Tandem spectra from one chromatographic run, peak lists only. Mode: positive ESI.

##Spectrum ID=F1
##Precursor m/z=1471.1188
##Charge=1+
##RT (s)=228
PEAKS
- (124.9999, 19)
- (184.0733, 100)
- (703.5738, 12)
END

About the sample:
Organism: Golden Syrian hamster
MS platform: Q Exactive Plus
Preparation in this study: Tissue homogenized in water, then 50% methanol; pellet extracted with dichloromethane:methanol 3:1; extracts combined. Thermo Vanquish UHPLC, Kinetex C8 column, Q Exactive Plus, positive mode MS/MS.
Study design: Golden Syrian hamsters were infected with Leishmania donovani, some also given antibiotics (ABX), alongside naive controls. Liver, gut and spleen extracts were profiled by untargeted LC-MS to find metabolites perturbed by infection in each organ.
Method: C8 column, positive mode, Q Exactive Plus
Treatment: no antibiotics
Health: infected with Leishmania donovani
Material: spleen
Title: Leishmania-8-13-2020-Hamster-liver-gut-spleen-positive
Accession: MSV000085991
